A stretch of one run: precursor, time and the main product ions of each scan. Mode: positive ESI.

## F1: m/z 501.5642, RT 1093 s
strong (>30%): 252.1235 289.1634 365.1069 445.3318 457.2867 474.0591 479.3335 486.1278 497.7176 498.2593

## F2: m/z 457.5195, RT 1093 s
strong (>30%): 270.1839 298.8671 301.0176 455.2729 455.3109
medium (5-30%): 236.1717 261.2252 358.2157 380.7658 455.4320

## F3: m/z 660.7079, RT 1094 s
strong (>30%): 519.4412 520.4437
medium (5-30%): 111.1142 165.0534 223.2029 297.2437 329.1480 438.2374 495.2639 521.4412

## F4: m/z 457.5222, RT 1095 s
strong (>30%): 187.1452 208.1132 210.1246 219.1737 315.1480 360.1763 433.0374 447.9090 455.2829 455.3169

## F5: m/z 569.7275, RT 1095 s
strong (>30%): 299.2579 300.2599 327.2889 551.5023
medium (5-30%): 137.1319 243.2289 325.2837 328.2903 552.5063 553.5159

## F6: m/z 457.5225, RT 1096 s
strong (>30%): 284.1665 455.2715 455.3185
medium (5-30%): 66.0009 231.7974 283.0171 376.8846 399.2899 419.2805 455.1880

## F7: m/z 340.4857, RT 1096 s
strong (>30%): 88.0767 102.0934 110.8459 130.1264 134.0969 186.1828 239.1656 278.2236 312.3601 321.2714

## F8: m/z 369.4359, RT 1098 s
strong (>30%): 355.0811 356.0702
medium (5-30%): 137.1350 149.0414 161.9772 209.7847 264.2345 319.8928 347.7773 366.8847

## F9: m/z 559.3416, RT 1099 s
strong (>30%): 122.0960 199.0903 499.3035 515.8867 555.8382 555.8985 556.3354 556.3851 557.4293 557.4962

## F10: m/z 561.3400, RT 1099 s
strong (>30%): 559.1310 559.3804
medium (5-30%): 558.4885
weak (<5%): 217.0983 291.6795 337.0329 402.2381 406.9332 503.4250 515.9048

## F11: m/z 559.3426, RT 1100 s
strong (>30%): 191.1794 206.0887 255.7191 265.7374 309.1435 344.2237 529.7731 533.0483 555.8701 556.3286

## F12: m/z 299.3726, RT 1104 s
strong (>30%): 86.8906 109.0986 133.0864 134.0892 137.1302 191.1755 195.8425 253.2669 254.0941 267.8680

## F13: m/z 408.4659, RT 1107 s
strong (>30%): 221.1738 250.1777 266.1719
medium (5-30%): 150.0938 164.1010 222.1801 236.1643 248.1582 251.1851 406.2932

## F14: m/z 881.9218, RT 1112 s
strong (>30%): 217.1039
medium (5-30%): 111.1007 150.1328 217.1420 218.1074 441.3057 457.3035 469.3408 592.4501 879.6021

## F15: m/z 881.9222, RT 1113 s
strong (>30%): 217.1051
medium (5-30%): 105.0687 148.1741 192.1807 218.1119 251.1900 266.1862 549.5111 766.0065 877.6238

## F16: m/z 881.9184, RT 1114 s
strong (>30%): 217.1039
medium (5-30%): 107.0503 107.0853 135.9803 218.1124 308.2175 425.2918 447.3703 459.3907 545.5132

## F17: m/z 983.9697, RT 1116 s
strong (>30%): 915.6016 916.6015 917.6128
medium (5-30%): 221.0788 596.3207 645.3418 918.5784 921.9116 937.6226 981.8018

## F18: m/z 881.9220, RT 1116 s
strong (>30%): 217.1036
medium (5-30%): 80.9252 146.9820 218.1066 261.1418 348.2561 455.3064 471.3411 495.3309 687.4658

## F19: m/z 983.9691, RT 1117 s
strong (>30%): 915.5991 916.6055
medium (5-30%): 199.0547 202.1549 645.3596 917.5973 927.7766 942.6004 981.7974 981.8914

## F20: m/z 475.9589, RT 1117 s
strong (>30%): 236.9917 340.1425 341.1434 354.0850 354.1588 461.4333
medium (5-30%): 219.0481 321.3329 332.1522 340.6514

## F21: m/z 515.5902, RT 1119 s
strong (>30%): 125.0949 154.9772 158.8734 244.1722 349.6847 422.7155 439.3517 455.3278 459.4174 513.3361

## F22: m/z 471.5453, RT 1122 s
strong (>30%): 236.9899 237.9773 300.2628 304.9130 326.1272 340.1472 354.1566 384.9949 452.4250 469.3223

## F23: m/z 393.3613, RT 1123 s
strong (>30%): 58.9290 149.0214 174.9874 206.1238 279.8863 311.0677 331.1785 351.1365 358.9128 391.1962

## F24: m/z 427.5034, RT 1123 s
strong (>30%): 153.0506 233.1544 316.7935 332.3914 371.3305 385.1856 399.2025 407.3747 425.2205 425.3069

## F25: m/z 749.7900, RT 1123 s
strong (>30%): 173.0807 185.1398 437.0678 473.3177 477.3481 710.3920 728.6548 729.7752 731.5557 738.4233

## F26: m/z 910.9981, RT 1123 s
strong (>30%): 299.2574 327.2892 645.3449 646.3505 673.3744
medium (5-30%): 300.2621 365.0987 551.5003 570.5118 674.3816

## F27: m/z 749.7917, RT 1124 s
strong (>30%): 214.1339 217.1027 294.1423 301.0041 337.2414 436.1158 465.2439 671.1706 709.3689 746.9484

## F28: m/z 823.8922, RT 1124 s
strong (>30%): 125.1280 302.1687 365.3085 367.2698 450.3425 503.4066 521.4376 581.3667 637.0142 821.5758

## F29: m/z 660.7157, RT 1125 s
strong (>30%): 519.4427 520.4427
medium (5-30%): 224.2096 266.2385 323.2424 495.2611 521.4517 601.5378 631.7826 632.9836

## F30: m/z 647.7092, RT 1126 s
strong (>30%): 169.0619 407.2527 441.3164 461.3597 474.9695 510.2616 560.4321 561.4354 629.4468 645.5379

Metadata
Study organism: Microbial and fungal isolates from lichen
Acquired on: maXis
Preparation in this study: Agar plugs extracted with 4:1 ethyl acetate-methanol plus 0.1% TFA, sonicated, dried, resuspended in acetonitrile; UHPLC Kinetex C18 with water/acetonitrile formic acid gradient, maXis Q-TOF, ESI positive, data-dependent MS/MS.
Material: agar culture extract
Title: Lichen isolates
